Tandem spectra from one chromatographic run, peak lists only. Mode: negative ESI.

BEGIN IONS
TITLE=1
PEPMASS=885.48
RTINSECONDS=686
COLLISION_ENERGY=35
885.35 100
418.69 49
302.61 34
580.90 26
598.95 9
438.59 7
240.60 5
600.73 5
314.35 4
282.77 3
222.24 3
436.74 1
619.04 1
END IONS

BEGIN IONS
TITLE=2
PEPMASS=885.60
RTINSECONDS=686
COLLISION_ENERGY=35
885.33 100
418.69 79
302.66 38
580.81 37
598.95 8
438.61 6
314.42 5
297.15 4
600.80 4
436.76 3
222.32 3
240.59 3
303.67 2
524.78 2
END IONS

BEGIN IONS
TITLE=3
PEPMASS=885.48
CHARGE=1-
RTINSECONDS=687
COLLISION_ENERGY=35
282.49 100
302.88 56
580.93 41
240.56 31
598.81 29
258.69 23
418.76 18
222.17 12
382.26 3
END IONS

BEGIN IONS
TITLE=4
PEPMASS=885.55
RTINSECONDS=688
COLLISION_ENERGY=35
885.27 100
418.57 92
302.58 30
580.91 26
598.97 7
314.43 7
282.48 5
438.68 5
152.25 4
436.64 3
240.62 2
297.46 2
END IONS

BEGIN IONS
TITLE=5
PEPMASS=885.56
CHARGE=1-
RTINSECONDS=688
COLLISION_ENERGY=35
282.57 100
580.93 48
303.11 42
302.63 26
152.05 15
240.48 13
418.59 13
314.74 6
END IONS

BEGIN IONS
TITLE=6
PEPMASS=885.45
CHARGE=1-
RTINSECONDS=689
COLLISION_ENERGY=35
282.57 100
302.48 28
240.16 16
418.72 14
258.43 10
283.28 5
END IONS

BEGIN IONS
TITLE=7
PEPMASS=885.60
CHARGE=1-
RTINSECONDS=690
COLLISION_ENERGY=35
282.64 100
302.68 96
313.80 20
240.36 18
151.96 14
241.05 3
END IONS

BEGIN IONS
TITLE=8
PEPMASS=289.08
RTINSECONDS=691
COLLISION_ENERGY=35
182.36 100
184.35 55
228.25 55
260.45 30
268.41 30
248.38 25
204.41 23
184.97 15
224.44 12
232.20 10
END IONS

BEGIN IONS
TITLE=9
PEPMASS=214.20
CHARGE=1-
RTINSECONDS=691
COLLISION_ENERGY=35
155.38 100
END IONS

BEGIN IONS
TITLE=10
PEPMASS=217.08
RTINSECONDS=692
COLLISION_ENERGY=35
156.27 100
196.38 63
176.22 46
152.26 20
138.24 18
188.38 18
154.34 17
132.32 16
198.07 14
217.47 14
170.47 12
136.39 11
108.20 10
110.28 10
157.34 10
128.27 10
148.29 7
END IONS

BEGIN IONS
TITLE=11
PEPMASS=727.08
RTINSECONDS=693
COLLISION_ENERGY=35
400.80 100
462.53 90
502.56 87
372.50 85
442.33 80
666.70 69
727.22 62
562.53 56
626.61 54
646.67 54
366.46 51
472.53 51
343.68 46
416.64 46
510.78 46
356.29 41
474.62 41
520.45 41
584.55 41
706.70 41
358.54 38
402.52 38
444.22 38
482.45 38
582.49 38
319.76 36
351.64 36
446.55 36
END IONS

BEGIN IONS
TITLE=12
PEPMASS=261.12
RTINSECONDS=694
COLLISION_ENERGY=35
154.23 100
214.46 72
220.33 12
200.32 8
215.06 8
240.34 6
196.27 6
156.58 5
136.32 4
213.34 4
192.20 3
216.30 3
END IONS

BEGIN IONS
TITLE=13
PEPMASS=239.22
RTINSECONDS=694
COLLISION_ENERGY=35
194.45 100
154.20 87
196.52 64
218.35 40
198.33 29
174.60 27
222.35 26
142.26 20
166.64 17
178.31 17
190.32 17
170.31 14
195.62 13
126.57 11
114.34 10
150.17 10
239.22 10
134.40 7
208.26 5
154.98 4
END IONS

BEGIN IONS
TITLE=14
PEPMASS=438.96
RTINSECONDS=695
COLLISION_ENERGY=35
418.44 100
378.35 99
398.36 78
314.44 55
358.45 52
338.48 47
330.34 30
332.44 30
374.24 25
318.59 23
354.49 21
334.31 20
302.53 18
350.34 18
370.47 18
266.43 15
322.58 15
254.48 14
248.85 13
310.37 13
339.63 13
399.85 13
352.31 11
335.90 11
316.40 11
392.47 11
216.32 10
294.32 10
END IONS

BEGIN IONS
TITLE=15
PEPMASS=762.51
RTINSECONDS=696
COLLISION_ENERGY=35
254.63 100
326.67 80
451.74 77
282.45 34
505.69 19
308.41 18
762.23 18
327.72 8
532.53 3
563.19 3
END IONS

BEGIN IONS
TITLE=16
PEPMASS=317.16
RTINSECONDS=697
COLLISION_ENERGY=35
232.38 100
296.48 90
212.29 69
298.19 61
248.40 60
256.39 57
216.55 55
192.31 53
276.31 50
164.30 49
252.54 43
218.66 42
168.26 33
190.41 27
228.25 25
274.38 20
166.33 19
270.23 13
182.13 7
214.20 5
229.15 5
212.94 3
216.00 3
268.18 3
END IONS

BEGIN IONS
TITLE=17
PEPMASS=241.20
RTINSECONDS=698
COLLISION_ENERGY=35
220.39 100
132.35 73
180.29 39
156.30 38
196.42 33
200.37 31
154.35 27
168.48 17
241.57 16
116.18 14
158.59 12
136.60 8
130.37 7
176.35 7
178.44 7
136.14 6
182.23 5
137.13 2
END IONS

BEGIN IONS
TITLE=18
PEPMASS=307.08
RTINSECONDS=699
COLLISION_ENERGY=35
266.47 100
286.42 54
222.48 37
198.43 31
238.46 28
202.56 26
200.53 25
246.33 23
178.46 21
242.53 19
182.35 17
170.42 15
258.33 15
166.63 13
214.44 11
218.25 10
204.82 5
262.08 3
182.84 2
219.20 2
END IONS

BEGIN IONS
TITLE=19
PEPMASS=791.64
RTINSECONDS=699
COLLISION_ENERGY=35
492.90 100
480.70 69
791.43 69
332.41 62
374.62 62
491.74 62
645.42 54
731.21 54
381.27 46
569.48 38
508.74 31
605.74 31
711.78 31
254.55 23
375.63 23
659.07 23
453.30 15
END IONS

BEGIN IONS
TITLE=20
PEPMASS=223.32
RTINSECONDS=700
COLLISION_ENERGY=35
202.29 100
182.59 45
162.38 31
158.34 26
120.22 25
194.59 24
116.46 22
178.62 17
204.57 17
130.20 17
140.49 16
154.76 13
142.59 12
165.40 11
186.32 11
178.10 4
166.11 2
203.18 2
END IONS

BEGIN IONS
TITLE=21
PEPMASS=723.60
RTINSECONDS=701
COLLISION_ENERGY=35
723.38 100
302.53 29
429.62 27
539.50 18
489.60 17
394.29 16
438.45 15
662.76 15
343.36 14
312.39 12
422.55 12
557.53 12
391.68 11
382.52 11
298.02 10
334.73 10
512.33 10
392.67 9
379.54 8
384.27 8
465.94 8
494.43 8
254.64 7
330.36 7
414.34 7
452.88 7
255.96 7
411.39 7
END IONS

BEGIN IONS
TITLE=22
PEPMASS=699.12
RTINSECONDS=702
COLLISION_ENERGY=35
698.74 100
474.57 37
678.64 34
494.54 31
362.52 30
418.46 28
376.34 27
394.55 26
344.43 25
538.40 25
638.67 24
416.24 24
330.24 23
598.73 22
426.36 21
342.66 21
470.45 21
618.61 21
422.51 19
514.58 19
316.61 19
578.64 19
452.53 18
454.45 18
614.77 18
404.45 17
450.47 16
458.56 15
END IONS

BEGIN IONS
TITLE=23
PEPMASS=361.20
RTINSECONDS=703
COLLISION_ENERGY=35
300.38 100
340.39 79
320.37 48
342.33 23
145.23 15
256.59 13
280.39 13
291.67 12
254.49 12
296.18 12
236.64 9
318.34 9
232.20 8
235.99 8
192.40 8
234.47 8
276.37 7
230.16 7
272.57 7
321.31 7
312.40 6
247.98 6
301.20 6
208.27 6
216.40 5
316.55 4
188.85 3
268.98 3
END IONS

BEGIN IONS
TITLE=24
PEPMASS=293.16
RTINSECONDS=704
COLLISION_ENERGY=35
192.54 100
235.41 96
272.31 80
274.25 66
220.57 62
248.62 51
208.44 41
191.28 28
164.36 25
252.45 24
178.52 18
232.47 14
193.74 12
232.18 11
204.39 11
135.32 10
275.17 8
174.60 6
191.74 6
182.06 5
212.26 2
END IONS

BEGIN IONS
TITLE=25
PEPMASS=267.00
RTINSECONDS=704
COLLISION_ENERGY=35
226.45 100
246.44 92
164.65 49
206.55 49
216.33 36
154.20 32
182.32 28
202.32 28
218.55 26
186.37 25
162.40 24
142.33 23
184.42 23
160.11 22
183.48 22
150.38 21
238.26 20
118.33 17
178.12 13
224.81 7
194.22 6
247.92 6
END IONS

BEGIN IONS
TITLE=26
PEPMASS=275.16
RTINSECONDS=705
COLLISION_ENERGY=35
254.30 100
214.37 53
232.09 47
234.49 36
140.40 19
190.14 19
230.32 18
160.46 15
130.04 13
170.18 13
230.78 12
210.44 12
208.27 11
226.41 11
194.23 10
256.67 9
142.23 9
206.17 8
120.36 8
158.39 8
186.26 8
182.25 7
195.12 7
218.76 6
108.34 6
104.17 5
135.91 3
166.13 3
END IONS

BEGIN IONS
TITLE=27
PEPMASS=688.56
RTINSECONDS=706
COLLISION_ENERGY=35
688.24 100
472.66 34
226.55 28
628.54 10
460.33 10
668.64 9
280.56 9
444.38 8
548.40 8
504.42 7
528.36 7
564.50 7
440.53 7
484.45 7
568.60 6
477.86 6
436.21 5
524.53 5
350.64 5
398.20 5
442.40 5
502.44 5
544.42 4
408.48 4
414.45 4
468.34 4
536.61 4
374.42 4
END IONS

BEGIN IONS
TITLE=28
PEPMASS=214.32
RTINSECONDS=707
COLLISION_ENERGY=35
155.39 100
156.28 10
END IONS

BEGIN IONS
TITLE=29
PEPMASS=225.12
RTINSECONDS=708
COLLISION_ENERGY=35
204.39 100
155.41 15
184.33 14
225.29 10
120.24 9
180.48 8
164.30 7
140.26 5
152.35 5
164.76 3
156.90 2
176.22 2
110.50 2
136.39 2
END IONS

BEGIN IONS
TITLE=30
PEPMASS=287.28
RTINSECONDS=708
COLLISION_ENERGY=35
132.44 100
202.24 64
182.42 54
266.35 53
226.31 32
232.08 26
116.29 25
240.43 25
246.41 24
186.68 19
222.38 19
206.29 18
178.52 12
170.62 7
220.25 7
287.30 5
216.53 5
162.27 4
247.03 4
112.30 3
END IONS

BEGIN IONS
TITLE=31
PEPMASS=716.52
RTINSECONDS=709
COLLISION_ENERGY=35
254.56 100
226.47 53
716.21 45
252.51 31
616.68 16
280.46 10
477.61 9
492.60 9
505.74 9
610.68 9
408.39 7
414.39 7
532.59 7
482.52 6
478.20 5
552.36 4
374.37 3
384.55 3
444.38 3
479.66 2
554.30 2
END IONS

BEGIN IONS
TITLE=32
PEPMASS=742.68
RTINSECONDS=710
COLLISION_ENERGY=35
742.28 100
252.60 97
404.50 65
658.44 58
514.53 45
324.58 39
332.23 39
492.29 39
722.66 35
408.45 29
472.44 26
490.55 26
662.57 23
254.57 19
356.47 19
362.61 19
474.38 19
742.99 19
280.60 16
478.42 16
518.28 13
558.42 13
367.53 10
477.69 10
512.55 10
533.67 10
602.55 10
250.62 6
END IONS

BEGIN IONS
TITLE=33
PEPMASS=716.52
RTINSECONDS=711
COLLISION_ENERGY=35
254.59 100
716.32 60
252.60 56
477.66 18
479.95 7
280.86 5
253.68 4
280.42 4
386.23 4
632.59 4
376.52 3
414.46 3
532.54 3
696.94 3
END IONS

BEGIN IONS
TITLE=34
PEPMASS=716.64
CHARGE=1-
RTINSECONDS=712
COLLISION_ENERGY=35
254.62 100
344.61 29
310.53 26
252.81 25
253.43 21
252.18 20
255.26 19
280.71 18
351.54 14
404.28 14
281.53 12
338.54 12
382.35 11
416.43 9
432.37 9
483.36 9
426.47 8
314.33 7
226.58 5
390.39 4
339.42 2
418.38 2
END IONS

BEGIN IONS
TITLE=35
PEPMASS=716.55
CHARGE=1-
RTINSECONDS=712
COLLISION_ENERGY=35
280.68 100
252.37 54
254.48 51
226.70 26
332.47 15
462.30 5
528.30 5
END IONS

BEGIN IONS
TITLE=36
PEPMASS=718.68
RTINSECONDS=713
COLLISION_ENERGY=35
481.80 100
718.37 89
490.80 83
554.64 83
480.72 75
478.80 72
578.51 69
311.52 67
255.56 58
382.52 56
538.71 50
534.45 47
638.64 44
424.48 42
513.27 42
678.58 42
492.54 39
408.23 36
494.58 36
358.46 33
508.55 33
588.75 33
592.32 33
316.42 28
433.62 28
474.50 28
514.46 28
252.81 25
END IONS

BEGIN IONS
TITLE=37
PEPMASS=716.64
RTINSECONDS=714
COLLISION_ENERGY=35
254.71 100
252.50 62
280.64 25
477.72 25
282.46 19
396.57 14
472.44 13
226.74 10
281.40 10
451.74 9
253.49 7
426.46 6
478.75 6
167.88 5
226.33 5
436.53 5
444.32 5
479.71 5
353.54 4
388.58 3
468.42 3
550.46 3
717.00 3
END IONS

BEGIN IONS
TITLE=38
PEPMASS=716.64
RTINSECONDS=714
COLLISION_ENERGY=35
252.61 100
254.56 94
716.25 25
281.47 17
477.67 17
280.56 13
255.71 12
455.04 9
226.56 9
479.71 9
253.72 7
576.72 7
451.68 5
478.80 5
488.42 4
616.72 4
223.49 3
282.57 3
394.45 3
364.64 2
END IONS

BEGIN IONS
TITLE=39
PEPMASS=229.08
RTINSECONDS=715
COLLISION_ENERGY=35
208.31 100
188.51 53
180.27 46
184.44 33
164.28 26
166.56 26
182.42 18
138.09 14
160.55 14
144.60 12
168.67 12
100.30 7
140.16 7
210.60 7
185.40 7
124.68 6
183.00 6
167.14 5
END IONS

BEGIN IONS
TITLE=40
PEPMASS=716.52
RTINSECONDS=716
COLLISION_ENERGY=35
254.61 100
252.53 70
716.22 40
281.55 28
477.82 24
253.81 21
282.93 19
404.43 8
482.31 8
508.34 5
280.78 4
304.34 4
426.57 3
END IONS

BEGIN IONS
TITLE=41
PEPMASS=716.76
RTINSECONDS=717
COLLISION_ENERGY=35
254.66 100
252.60 79
280.72 37
616.57 31
281.63 15
537.24 12
696.54 11
310.68 10
477.82 10
451.99 8
253.65 7
352.54 7
356.27 7
408.35 7
432.42 6
656.53 5
412.63 4
430.38 4
459.79 4
282.40 3
366.44 3
411.52 3
484.46 3
596.50 3
346.50 3
479.40 3
479.94 3
332.79 2
END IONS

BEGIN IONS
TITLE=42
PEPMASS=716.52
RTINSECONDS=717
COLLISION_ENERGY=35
254.51 100
716.27 68
252.49 56
280.47 32
281.48 26
477.80 25
433.68 9
479.74 9
490.50 9
596.71 7
676.58 7
364.46 6
452.36 6
510.46 6
696.82 6
397.38 5
470.62 5
656.62 5
282.69 3
256.14 2
END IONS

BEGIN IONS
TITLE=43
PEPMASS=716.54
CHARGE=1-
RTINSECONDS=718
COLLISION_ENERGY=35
254.56 100
252.56 42
280.66 9
282.77 9
398.07 6
255.62 6
253.80 4
302.40 4
END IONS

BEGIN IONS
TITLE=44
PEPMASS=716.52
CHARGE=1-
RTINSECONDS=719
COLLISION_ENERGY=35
254.66 100
252.77 26
253.81 13
280.35 12
426.39 6
350.60 4
396.50 3
468.60 3
463.23 2
END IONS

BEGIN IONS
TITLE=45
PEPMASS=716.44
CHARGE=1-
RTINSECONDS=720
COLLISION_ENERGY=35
253.57 100
252.53 87
254.52 71
321.26 21
330.52 10
444.39 6
424.38 4
END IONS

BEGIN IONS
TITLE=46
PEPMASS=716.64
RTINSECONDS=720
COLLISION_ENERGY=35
254.59 100
252.67 47
447.96 9
281.60 8
477.71 8
226.52 6
316.48 4
494.54 4
308.50 3
END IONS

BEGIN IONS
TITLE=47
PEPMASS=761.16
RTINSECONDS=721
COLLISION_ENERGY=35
715.20 100
576.61 37
596.88 36
534.60 29
314.51 24
413.16 21
404.98 19
536.44 15
556.56 14
348.36 13
434.42 12
446.54 12
522.37 12
740.67 12
396.72 11
516.41 11
554.76 11
368.16 10
424.47 10
432.25 10
464.40 10
356.25 8
444.35 8
448.61 8
468.53 8
552.99 8
760.86 8
327.38 7
END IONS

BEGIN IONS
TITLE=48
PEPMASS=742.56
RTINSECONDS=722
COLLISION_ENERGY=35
280.53 100
252.72 91
505.68 68
254.87 41
477.83 40
448.55 34
479.82 34
281.59 28
279.75 23
282.54 23
618.54 23
742.51 23
254.26 19
278.39 19
452.47 19
328.35 15
538.48 15
441.29 11
550.50 11
423.38 9
682.72 9
278.88 8
622.66 8
319.95 6
356.34 4
722.58 4
END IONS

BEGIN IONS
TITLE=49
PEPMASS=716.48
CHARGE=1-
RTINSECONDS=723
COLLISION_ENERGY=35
252.49 100
254.65 54
716.25 51
386.71 32
380.64 24
370.66 14
392.35 11
255.45 9
482.47 8
339.50 7
429.30 5
492.42 5
556.54 5
366.33 4
387.63 4
226.62 3
END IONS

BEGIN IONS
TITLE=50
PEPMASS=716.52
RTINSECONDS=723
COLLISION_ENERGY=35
254.58 100
252.58 43
716.55 23
280.55 21
428.55 18
508.51 14
226.56 12
477.79 10
379.33 9
402.43 5
410.42 5
255.33 5
279.65 5
255.72 4
434.52 4
464.55 4
281.82 3
380.25 3
439.33 3
479.57 3
476.54 3
485.68 3
504.56 3
386.52 2
END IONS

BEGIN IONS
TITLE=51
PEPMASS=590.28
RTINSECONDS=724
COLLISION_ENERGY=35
319.62 100
320.56 5
301.70 2
END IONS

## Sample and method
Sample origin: Mus musculus
Instrument: ABI Sciex 5500 QTrap
Genotype: wild type
Method: EMS with IDA, negative mode, C18
Time: embryonic day 18.5
Material: embryonic eye lens
Run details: sample source: Eye lens tissue; chromatography: Reversed phase; Thermo Accucore C18 (100 x 4.6mm, 2um)
Data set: Deficiency in glutathione peroxidase 4 (GPX4) results in abnormal lens development and newborn cataract
